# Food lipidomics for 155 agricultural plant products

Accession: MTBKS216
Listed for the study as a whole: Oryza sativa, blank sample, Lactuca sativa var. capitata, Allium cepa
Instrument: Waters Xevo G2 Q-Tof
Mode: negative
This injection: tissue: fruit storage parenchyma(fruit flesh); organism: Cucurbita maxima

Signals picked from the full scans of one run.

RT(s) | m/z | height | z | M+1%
3 | 669.458 | 4.3e2 | - | -
3 | 322.715 | 4.3e2 | - | -
3 | 168.889 | 3.8e2 | - | -
3 | 669.448 | 3.4e2 | - | -
3 | 206.973 | 4.4e2 | - | -
5 | 180.840 | 6.5e2 | - | -
5 | 320.711 | 3.6e2 | - | -
5 | 168.887 | 2.3e2 | - | -
6 | 141.875 | 3.4e2 | - | -
6 | 144.887 | 2.2e2 | - | -
6 | 144.878 | 4.2e2 | - | -
7 | 299.004 | 2.4e2 | - | -
7 | 206.969 | 4.3e2 | - | -
7 | 180.923 | 4.9e2 | - | -
8 | 182.957 | 2.2e2 | - | -
8 | 106.042 | 3.9e2 | - | -
8 | 210.947 | 6.1e2 | - | -
8 | 178.982 | 4.7e2 | - | -
8 | 137.008 | 2.6e2 | - | -
8 | 276.741 | 2.1e2 | - | -
8 | 212.886 | 2.0e2 | - | -
9 | 146.942 | 3.5e2 | - | -
9 | 320.716 | 4.8e2 | - | -
9 | 134.868 | 5.0e2 | - | -
9 | 122.894 | 3.1e2 | - | -
9 | 184.950 | 2.1e2 | - | -
10 | 143.868 | 4.8e2 | - | -
10 | 134.866 | 6.5e2 | - | -
10 | 189.859 | 5.1e2 | - | -
10 | 219.844 | 3.9e2 | - | -
10 | 182.950 | 3.5e2 | - | -
10 | 239.900 | 2.8e2 | - | -
10 | 669.443 | 2.8e2 | - | -
10 | 180.928 | 5.6e2 | - | -
10 | 256.957 | 3.1e2 | - | -
10 | 214.878 | 2.0e2 | - | -
10 | 276.741 | 2.3e2 | - | -
10 | 203.939 | 2.1e2 | - | -
11 | 322.711 | 6.1e2 | - | -
11 | 146.939 | 2.6e2 | - | -
12 | 144.880 | 1.9e2 | - | -
12 | 132.868 | 6.7e2 | - | -
12 | 320.713 | 3.0e2 | - | -
12 | 256.951 | 2.6e2 | - | -
12 | 141.870 | 3.9e2 | - | -
13 | 426.133 | 5.6e2 | - | -
13 | 178.976 | 4.2e2 | - | -
14 | 182.835 | 2.5e2 | - | -
14 | 106.043 | 1.9e2 | - | -
15 | 219.051 | 6.1e2 | - | -
15 | 455.108 | 5.0e2 | - | -
15 | 242.052 | 2.4e2 | - | -
16 | 557.255 | 6.2e2 | - | -
18 | 405.109 | 4.2e2 | - | -
18 | 425.140 | 3.0e2 | - | -
18 | 511.257 | 2.3e2 | - | -
18 | 226.897 | 2.0e2 | - | -
19 | 146.940 | 2.1e2 | - | -
20 | 433.208 | 4.7e2 | - | -
20 | 320.719 | 3.1e2 | - | -
20 | 144.884 | 2.7e2 | - | -
21 | 174.956 | 2.9e2 | - | -
21 | 160.841 | 5.7e2 | - | -
21 | 137.009 | 3.2e2 | - | -
21 | 669.457 | 2.5e2 | - | -
22 | 102.949 | 5.9e2 | - | -
22 | 168.887 | 3.3e2 | - | -
22 | 318.724 | 2.8e2 | - | -
22 | 141.865 | 1.9e2 | - | -
22 | 256.953 | 3.4e2 | - | -
22 | 189.861 | 5.0e2 | - | -
22 | 322.715 | 4.0e2 | - | -
23 | 189.856 | 6.7e2 | - | -
23 | 162.838 | 6.4e2 | - | -
23 | 141.869 | 3.0e2 | - | -
23 | 221.842 | 2.5e2 | - | -
23 | 295.043 | 1.9e2 | - | -
23 | 143.869 | 2.7e2 | - | -
23 | 219.847 | 2.5e2 | - | -
24 | 166.907 | 1.9e2 | - | -
24 | 234.761 | 4.9e2 | - | -
24 | 168.906 | 3.3e2 | - | -
24 | 203.936 | 1.8e2 | - | -
24 | 126.880 | 1.9e2 | - | -
24 | 144.882 | 1.8e2 | - | -
24 | 190.926 | 5.4e2 | - | -
24 | 178.980 | 4.5e2 | - | -
24 | 278.744 | 3.6e2 | - | -
24 | 212.899 | 3.0e2 | - | -
24 | 210.897 | 2.8e2 | - | -
24 | 207.917 | 2.1e2 | - | -
25 | 278.819 | 5.1e2 | - | -
25 | 136.862 | 5.0e2 | - | -
25 | 120.058 | 2.2e2 | - | -
25 | 230.769 | 4.8e2 | - | -
25 | 276.740 | 4.4e2 | - | -
25 | 102.949 | 4.2e2 | - | -
25 | 228.982 | 3.0e2 | - | -
25 | 170.869 | 2.8e2 | - | -
25 | 280.737 | 3.5e2 | - | -
25 | 207.929 | 3.5e2 | - | -
25 | 341.054 | 3.8e2 | - | -
25 | 136.911 | 2.3e2 | - | -
26 | 180.898 | 3.2e2 | - | -
26 | 189.854 | 2.9e2 | - | -
26 | 182.957 | 2.4e2 | - | -
27 | 134.988 | 2.3e2 | - | -
27 | 141.870 | 3.4e2 | - | -
28 | 119.026 | 2.5e2 | - | -
28 | 278.736 | 2.0e2 | - | -
28 | 106.041 | 5.4e2 | - | -
28 | 341.052 | 3.9e2 | - | -
28 | 221.845 | 4.1e2 | - | -
28 | 184.920 | 3.2e2 | - | -
29 | 320.716 | 3.3e2 | - | -
29 | 195.807 | 2.6e2 | - | -
29 | 189.857 | 5.2e2 | - | -
29 | 210.892 | 2.7e2 | - | -
29 | 174.958 | 2.6e2 | - | -
30 | 143.866 | 3.0e2 | - | -
30 | 182.921 | 4.9e2 | - | -
30 | 136.987 | 2.7e2 | - | -
31 | 182.960 | 1.9e2 | - | -
31 | 142.879 | 3.2e2 | - | -
31 | 136.866 | 2.9e2 | - | -
31 | 178.978 | 4.1e2 | - | -
31 | 182.954 | 2.0e2 | - | -
31 | 318.716 | 1.9e2 | - | -
32 | 320.724 | 4.0e2 | - | -
32 | 221.845 | 2.8e2 | - | -
32 | 298.998 | 2.4e2 | - | -
32 | 174.961 | 2.3e2 | - | -
33 | 210.946 | 6.6e2 | - | -
33 | 206.974 | 3.6e2 | - | -
33 | 253.000 | 3.2e2 | - | -
33 | 144.882 | 6.7e2 | - | -
33 | 136.862 | 6.4e2 | - | -
34 | 239.066 | 3.6e2 | - | -
34 | 132.866 | 5.7e2 | - | -
34 | 299.005 | 2.4e2 | - | -
34 | 691.434 | 2.0e2 | - | -
35 | 141.869 | 4.8e2 | - | -
35 | 178.980 | 4.0e2 | - | -
35 | 174.960 | 2.1e2 | - | -
35 | 146.939 | 1.9e2 | - | -
36 | 168.887 | 3.0e2 | - | -
36 | 252.996 | 2.6e2 | - | -
36 | 142.882 | 2.2e2 | - | -
36 | 178.976 | 2.2e2 | - | -
37 | 189.859 | 4.8e2 | - | -
37 | 164.835 | 3.8e2 | - | -
37 | 189.863 | 5.0e2 | - | -
37 | 182.957 | 3.6e2 | - | -
38 | 166.907 | 3.7e2 | - | -
38 | 137.010 | 2.3e2 | - | -
38 | 144.882 | 2.6e2 | - | -
38 | 102.948 | 1.9e2 | - | -
38 | 276.740 | 3.7e2 | - | -
38 | 168.888 | 2.8e2 | - | -
39 | 184.947 | 2.8e2 | - | -
39 | 136.866 | 2.0e2 | - | -
39 | 141.867 | 4.9e2 | - | -
39 | 206.977 | 3.5e2 | - | -
39 | 671.470 | 2.9e2 | - | -
39 | 221.841 | 2.6e2 | - | -
40 | 178.976 | 3.2e2 | - | -
40 | 182.953 | 2.2e2 | - | -
40 | 252.993 | 3.9e2 | - | -
40 | 123.058 | 2.4e2 | - | -
41 | 341.048 | 4.5e2 | - | -
41 | 256.952 | 4.0e2 | - | -
41 | 168.896 | 3.3e2 | - | -
41 | 219.841 | 2.5e2 | - | -
41 | 132.869 | 6.0e2 | - | -
41 | 197.810 | 5.1e2 | - | -
41 | 693.453 | 2.2e2 | - | -
42 | 164.836 | 2.0e2 | - | -
42 | 214.878 | 2.0e2 | - | -
42 | 278.737 | 3.8e2 | - | -
43 | 136.862 | 2.7e2 | - | -
43 | 137.008 | 4.4e2 | - | -
43 | 141.864 | 1.9e2 | - | -
44 | 169.875 | 4.4e2 | - | -
44 | 214.883 | 2.6e2 | - | -
44 | 182.921 | 5.6e2 | - | -
44 | 134.038 | 1.9e2 | - | -
44 | 278.742 | 3.6e2 | - | -
44 | 206.973 | 5.7e2 | - | -
44 | 142.877 | 4.4e2 | - | -
44 | 143.868 | 2.6e2 | - | -
45 | 293.177 | 4.3e2 | 1 | 24
45 | 299.004 | 4.3e2 | - | -
45 | 106.043 | 3.1e2 | - | -
45 | 141.869 | 6.2e2 | - | -
45 | 669.451 | 3.1e2 | - | -
45 | 197.808 | 2.4e2 | - | -
45 | 341.046 | 3.2e2 | - | -
45 | 127.049 | 1.9e2 | - | -
46 | 143.862 | 4.3e2 | - | -
46 | 178.980 | 5.3e2 | - | -
46 | 186.861 | 2.9e2 | - | -
46 | 318.717 | 2.0e2 | - | -
46 | 313.061 | 4.2e2 | - | -
46 | 295.045 | 3.2e2 | - | -
47 | 182.923 | 4.4e2 | - | -
47 | 137.004 | 2.4e2 | - | -
48 | 132.865 | 5.7e2 | - | -
48 | 180.927 | 5.6e2 | - | -
48 | 189.860 | 5.0e2 | - | -
48 | 143.865 | 3.1e2 | - | -
48 | 168.894 | 2.9e2 | - | -
48 | 182.952 | 2.3e2 | - | -
48 | 166.909 | 3.0e2 | - | -
48 | 137.009 | 1.8e2 | - | -
49 | 195.811 | 4.6e2 | - | -
49 | 221.843 | 4.8e2 | - | -
49 | 252.996 | 3.0e2 | - | -
49 | 164.837 | 1.9e2 | - | -
49 | 136.862 | 4.9e2 | - | -
50 | 134.867 | 7.0e2 | - | -
50 | 197.810 | 2.7e2 | - | -
50 | 164.837 | 3.1e2 | - | -
50 | 206.972 | 3.0e2 | - | -
50 | 136.865 | 2.7e2 | - | -
51 | 669.456 | 1.9e2 | - | -
51 | 132.866 | 3.2e2 | - | -
51 | 106.041 | 2.0e2 | - | -
52 | 134.864 | 6.2e2 | - | -
52 | 141.868 | 5.4e2 | - | -
52 | 320.719 | 5.7e2 | - | -
52 | 178.977 | 4.8e2 | - | -
52 | 166.905 | 2.0e2 | - | -
52 | 203.937 | 2.0e2 | - | -
53 | 219.848 | 4.8e2 | - | -
53 | 261.891 | 2.2e2 | - | -
53 | 137.010 | 3.3e2 | - | -
54 | 182.957 | 2.1e2 | - | -
54 | 142.880 | 2.9e2 | - | -
54 | 160.844 | 6.5e2 | - | -
54 | 221.841 | 3.2e2 | - | -
54 | 182.918 | 3.2e2 | - | -
55 | 206.974 | 3.2e2 | - | -
55 | 122.895 | 2.4e2 | - | -
55 | 324.713 | 3.2e2 | - | -
55 | 219.845 | 3.2e2 | - | -
55 | 106.043 | 2.2e2 | - | -
55 | 143.865 | 3.4e2 | - | -
55 | 276.734 | 2.7e2 | - | -
56 | 205.938 | 2.2e2 | - | -
56 | 256.956 | 5.2e2 | - | -
56 | 671.474 | 1.9e2 | - | -
56 | 669.448 | 4.8e2 | - | -
56 | 322.721 | 4.1e2 | - | -
56 | 136.863 | 4.1e2 | - | -
56 | 164.837 | 2.2e2 | - | -
56 | 252.997 | 2.1e2 | - | -
57 | 265.148 | 3.2e2 | - | -
57 | 295.043 | 2.0e2 | - | -
58 | 174.954 | 3.0e2 | - | -
58 | 142.883 | 2.8e2 | - | -
58 | 219.849 | 6.7e2 | - | -
59 | 320.721 | 3.6e2 | - | -
59 | 210.948 | 5.6e2 | - | -
59 | 265.149 | 2.5e2 | - | -
59 | 324.721 | 2.2e2 | - | -
59 | 132.869 | 3.8e2 | - | -
59 | 164.840 | 3.1e2 | - | -
59 | 278.740 | 2.8e2 | - | -
59 | 184.949 | 2.1e2 | - | -
59 | 313.059 | 2.0e2 | - | -
60 | 322.717 | 3.3e2 | - | -
60 | 132.862 | 2.4e2 | - | -
60 | 295.039 | 2.3e2 | - | -
60 | 320.715 | 5.7e2 | - | -
60 | 160.848 | 4.6e2 | - | -
61 | 219.845 | 4.3e2 | - | -
61 | 168.889 | 4.5e2 | - | -
62 | 134.864 | 5.1e2 | - | -
62 | 189.859 | 4.4e2 | - | -
62 | 324.717 | 4.2e2 | - | -
62 | 191.854 | 2.4e2 | - | -
62 | 146.941 | 2.7e2 | - | -
62 | 142.879 | 1.9e2 | - | -
63 | 182.921 | 5.2e2 | - | -
63 | 206.970 | 3.4e2 | - | -
63 | 320.720 | 3.3e2 | - | -
63 | 252.998 | 3.2e2 | - | -
63 | 178.973 | 2.8e2 | - | -
63 | 214.879 | 2.7e2 | - | -
63 | 136.048 | 2.0e2 | - | -
63 | 341.044 | 2.1e2 | - | -
64 | 197.812 | 2.6e2 | - | -
64 | 122.893 | 2.2e2 | - | -
65 | 210.946 | 4.9e2 | - | -
65 | 318.719 | 2.0e2 | - | -
65 | 306.938 | 2.8e2 | - | -
65 | 341.054 | 2.5e2 | - | -
65 | 164.833 | 5.1e2 | - | -
66 | 137.010 | 2.5e2 | - | -
66 | 109.039 | 6.9e2 | - | -
66 | 309.172 | 2.4e2 | - | -
66 | 141.869 | 6.4e2 | - | -
66 | 219.845 | 3.9e2 | - | -
66 | 324.712 | 3.2e2 | - | -
67 | 256.949 | 5.4e2 | - | -
67 | 102.948 | 3.0e2 | - | -
67 | 189.858 | 5.6e2 | - | -
67 | 293.211 | 3.0e2 | - | -
68 | 180.925 | 6.1e2 | - | -
68 | 123.057 | 2.3e2 | - | -
68 | 299.001 | 3.8e2 | - | -
68 | 136.864 | 1.9e2 | - | -
68 | 184.948 | 3.8e2 | - | -
68 | 669.465 | 3.3e2 | - | -
69 | 195.807 | 2.0e2 | - | -
69 | 219.845 | 4.8e2 | - | -
69 | 214.880 | 2.2e2 | - | -
69 | 221.841 | 3.2e2 | - | -
69 | 341.050 | 2.1e2 | - | -
70 | 136.052 | 4.6e2 | - | -
70 | 143.864 | 4.4e2 | - | -
70 | 134.868 | 3.3e2 | - | -
70 | 158.847 | 2.1e2 | - | -
71 | 142.882 | 2.9e2 | - | -
72 | 219.844 | 5.3e2 | - | -
72 | 221.837 | 2.1e2 | - | -
72 | 260.932 | 2.5e2 | - | -
72 | 206.973 | 3.6e2 | - | -
73 | 134.861 | 2.8e2 | - | -
73 | 144.880 | 4.2e2 | - | -
73 | 693.443 | 3.6e2 | - | -
73 | 221.842 | 2.4e2 | - | -
73 | 291.197 | 2.2e2 | - | -
73 | 194.079 | 1.9e2 | - | -
74 | 134.865 | 4.8e2 | - | -
74 | 320.719 | 3.8e2 | - | -
74 | 252.997 | 3.3e2 | - | -
74 | 195.808 | 2.2e2 | - | -
74 | 166.908 | 1.9e2 | - | -
74 | 219.847 | 3.6e2 | - | -
74 | 195.909 | 2.2e2 | - | -
75 | 134.035 | 3.3e2 | - | -
75 | 178.980 | 2.3e2 | - | -
75 | 322.710 | 4.2e2 | - | -
75 | 142.878 | 2.1e2 | - | -
75 | 180.923 | 5.2e2 | - | -
76 | 278.742 | 2.5e2 | - | -
76 | 134.863 | 4.8e2 | - | -
76 | 221.849 | 4.2e2 | - | -
77 | 691.436 | 3.0e2 | - | -
77 | 136.864 | 2.0e2 | - | -
77 | 146.938 | 3.5e2 | - | -
77 | 194.911 | 2.6e2 | - | -
78 | 221.842 | 2.2e2 | - | -
78 | 197.814 | 2.0e2 | - | -
78 | 210.949 | 6.8e2 | - | -
78 | 137.012 | 2.6e2 | - | -
78 | 214.877 | 2.6e2 | - | -
78 | 189.858 | 6.8e2 | - | -
78 | 182.921 | 5.4e2 | - | -
79 | 197.806 | 2.0e2 | - | -
79 | 256.958 | 1.9e2 | - | -
79 | 691.441 | 2.6e2 | - | -
79 | 134.866 | 6.5e2 | - | -
80 | 182.918 | 3.8e2 | - | -
80 | 341.055 | 3.6e2 | - | -
80 | 178.976 | 2.2e2 | - | -
80 | 671.467 | 2.2e2 | - | -
80 | 164.837 | 3.2e2 | - | -
80 | 261.892 | 3.0e2 | - | -
81 | 219.847 | 4.4e2 | - | -
81 | 320.715 | 4.0e2 | - | -
81 | 136.865 | 3.1e2 | - | -
81 | 143.865 | 5.9e2 | - | -
81 | 102.951 | 3.2e2 | - | -
82 | 144.882 | 2.8e2 | - | -
82 | 123.055 | 6.1e2 | - | -
82 | 164.834 | 4.5e2 | - | -
83 | 132.868 | 4.1e2 | - | -
83 | 562.325 | 2.7e2 | - | -
83 | 221.844 | 2.4e2 | - | -
83 | 212.893 | 2.0e2 | - | -
83 | 206.972 | 3.3e2 | - | -
84 | 276.744 | 2.4e2 | - | -
84 | 669.449 | 5.3e2 | - | -
84 | 199.806 | 2.2e2 | - | -
85 | 252.995 | 4.0e2 | - | -
85 | 174.957 | 2.5e2 | - | -
85 | 322.714 | 5.2e2 | - | -
85 | 182.921 | 3.2e2 | - | -
85 | 164.840 | 3.0e2 | - | -
85 | 691.433 | 2.2e2 | - | -
86 | 210.950 | 5.4e2 | - | -
86 | 318.718 | 4.1e2 | - | -
86 | 143.862 | 3.0e2 | - | -
86 | 141.869 | 5.6e2 | - | -
86 | 168.887 | 2.8e2 | - | -
86 | 164.836 | 2.8e2 | - | -
86 | 325.183 | 4.0e2 | - | -
87 | 671.474 | 2.6e2 | - | -
